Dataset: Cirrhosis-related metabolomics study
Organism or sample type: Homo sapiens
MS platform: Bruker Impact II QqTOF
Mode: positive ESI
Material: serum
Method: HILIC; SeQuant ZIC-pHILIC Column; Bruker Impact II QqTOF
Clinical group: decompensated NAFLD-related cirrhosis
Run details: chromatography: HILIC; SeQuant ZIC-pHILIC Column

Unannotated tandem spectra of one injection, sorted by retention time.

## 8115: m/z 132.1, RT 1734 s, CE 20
73.1, 100; 86.1, 51

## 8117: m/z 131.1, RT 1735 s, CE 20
73.1, 100; 86.1, 58

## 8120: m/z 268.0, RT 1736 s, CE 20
224.0, 69; 242.0, 36; 251.0, 100; 252.0, 24

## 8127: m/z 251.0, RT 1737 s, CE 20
197.0, 48; 224.0, 100; 242.0, 70; 251.0, 47

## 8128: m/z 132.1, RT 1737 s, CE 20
73.1, 100; 86.1, 83

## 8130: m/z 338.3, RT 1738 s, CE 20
90.1, 100

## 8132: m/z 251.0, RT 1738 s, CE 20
197.0, 94; 224.0, 100; 242.0, 90

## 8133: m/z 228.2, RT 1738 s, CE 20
67.1, 50; 81.1, 53; 95.1, 100; 109.1, 48

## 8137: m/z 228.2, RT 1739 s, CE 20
67.1, 37; 81.1, 54; 83.1, 42; 95.1, 100; 109.1, 53

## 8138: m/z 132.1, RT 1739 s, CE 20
73.1, 100

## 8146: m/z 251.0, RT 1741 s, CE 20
197.0, 38; 224.0, 100; 242.0, 67; 251.0, 51

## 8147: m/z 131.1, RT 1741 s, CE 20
73.1, 100; 86.1, 65

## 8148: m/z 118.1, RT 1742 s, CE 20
72.1, 100

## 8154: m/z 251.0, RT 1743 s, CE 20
224.0, 88; 242.0, 100

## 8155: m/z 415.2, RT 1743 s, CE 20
119.1, 100

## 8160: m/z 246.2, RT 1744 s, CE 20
246.2, 100

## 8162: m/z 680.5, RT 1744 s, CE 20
607.4, 19; 663.5, 100; 664.5, 46

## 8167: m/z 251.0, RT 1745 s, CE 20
197.0, 65; 224.0, 100; 242.0, 88; 251.0, 64

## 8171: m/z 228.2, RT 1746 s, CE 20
67.1, 31; 81.1, 42; 95.1, 100; 97.1, 26; 109.1, 37; 175.2, 26

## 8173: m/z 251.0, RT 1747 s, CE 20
197.0, 59; 224.0, 100; 242.0, 96; 251.0, 52

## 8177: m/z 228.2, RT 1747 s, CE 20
67.1, 27; 81.1, 41; 83.1, 39; 95.1, 100; 109.1, 54

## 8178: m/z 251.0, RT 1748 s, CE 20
197.0, 55; 224.0, 100; 242.0, 88; 251.0, 52

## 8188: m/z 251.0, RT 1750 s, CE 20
197.0, 49; 224.0, 95; 242.0, 100; 251.0, 34

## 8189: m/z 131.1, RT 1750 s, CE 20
73.1, 100

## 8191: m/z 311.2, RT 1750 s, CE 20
91.1, 72; 311.2, 100

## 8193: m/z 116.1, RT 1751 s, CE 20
72.1, 100

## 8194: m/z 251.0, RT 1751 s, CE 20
197.0, 79; 224.0, 98; 242.0, 100; 251.0, 75

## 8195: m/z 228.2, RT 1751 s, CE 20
67.1, 55; 69.1, 32; 81.1, 42; 83.1, 33; 95.1, 100; 109.1, 45

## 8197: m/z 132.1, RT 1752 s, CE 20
73.1, 100

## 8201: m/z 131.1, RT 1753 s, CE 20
73.1, 100; 86.1, 57

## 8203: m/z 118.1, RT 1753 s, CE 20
72.1, 100

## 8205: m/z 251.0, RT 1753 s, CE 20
197.0, 62; 224.0, 92; 242.0, 100

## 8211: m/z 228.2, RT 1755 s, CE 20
67.1, 58; 81.1, 45; 83.1, 42; 95.1, 100; 109.1, 56

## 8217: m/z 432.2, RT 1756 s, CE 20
119.1, 100; 415.2, 38

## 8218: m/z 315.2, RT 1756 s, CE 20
91.1, 100; 315.2, 94

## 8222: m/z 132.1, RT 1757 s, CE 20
73.1, 100; 86.1, 26

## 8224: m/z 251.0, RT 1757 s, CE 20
197.0, 73; 224.0, 100; 242.0, 92; 251.0, 62

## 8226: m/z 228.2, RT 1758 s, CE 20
67.1, 51; 69.1, 30; 81.1, 48; 83.1, 53; 95.1, 100; 109.1, 45

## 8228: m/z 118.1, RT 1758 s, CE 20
72.1, 100

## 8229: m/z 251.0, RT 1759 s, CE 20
197.0, 62; 224.0, 100; 242.0, 73; 251.0, 50

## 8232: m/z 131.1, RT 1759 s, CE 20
73.1, 100; 86.1, 36

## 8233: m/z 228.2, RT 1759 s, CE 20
67.1, 47; 69.1, 26; 81.1, 30; 83.1, 29; 95.1, 100; 97.1, 25; 109.1, 32

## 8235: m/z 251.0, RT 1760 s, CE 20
197.0, 80; 224.0, 100; 242.0, 90; 251.0, 66

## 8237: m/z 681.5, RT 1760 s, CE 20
607.4, 27; 663.5, 100; 664.5, 46

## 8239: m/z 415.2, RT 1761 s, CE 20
119.1, 100

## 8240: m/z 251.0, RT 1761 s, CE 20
197.0, 42; 224.0, 100; 242.0, 76; 251.0, 39

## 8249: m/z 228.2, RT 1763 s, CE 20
67.1, 25; 69.1, 24; 81.1, 49; 95.1, 100; 109.1, 59

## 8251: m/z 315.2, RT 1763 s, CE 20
91.1, 100; 315.2, 78

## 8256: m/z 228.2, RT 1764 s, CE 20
67.1, 27; 81.1, 39; 95.1, 100; 109.1, 60; 175.2, 26; 193.2, 28

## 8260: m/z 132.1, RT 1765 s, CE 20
73.1, 100

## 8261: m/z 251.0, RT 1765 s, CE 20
197.0, 51; 224.0, 100; 242.0, 98; 251.0, 40

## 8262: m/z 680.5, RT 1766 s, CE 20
607.4, 20; 663.5, 100; 664.5, 41; 665.5, 19

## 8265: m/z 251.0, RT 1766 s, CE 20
197.0, 61; 224.0, 100; 242.0, 79; 251.0, 52

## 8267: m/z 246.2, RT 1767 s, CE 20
246.2, 100

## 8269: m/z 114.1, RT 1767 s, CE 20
114.1, 100

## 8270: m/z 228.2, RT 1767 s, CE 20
67.1, 42; 81.1, 42; 83.1, 31; 95.1, 100; 109.1, 42

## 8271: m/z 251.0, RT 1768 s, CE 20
197.0, 51; 224.0, 89; 242.0, 100; 251.0, 45

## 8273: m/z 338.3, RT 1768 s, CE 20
90.1, 100

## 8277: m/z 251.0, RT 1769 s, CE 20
197.0, 60; 224.0, 100; 242.0, 94

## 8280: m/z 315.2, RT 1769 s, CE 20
91.1, 91; 315.2, 100

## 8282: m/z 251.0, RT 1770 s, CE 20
197.0, 79; 224.0, 100; 242.0, 93; 251.0, 59

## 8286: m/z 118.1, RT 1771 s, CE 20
72.1, 100

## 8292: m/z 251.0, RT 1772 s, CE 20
197.0, 67; 224.0, 99; 242.0, 100; 251.0, 49
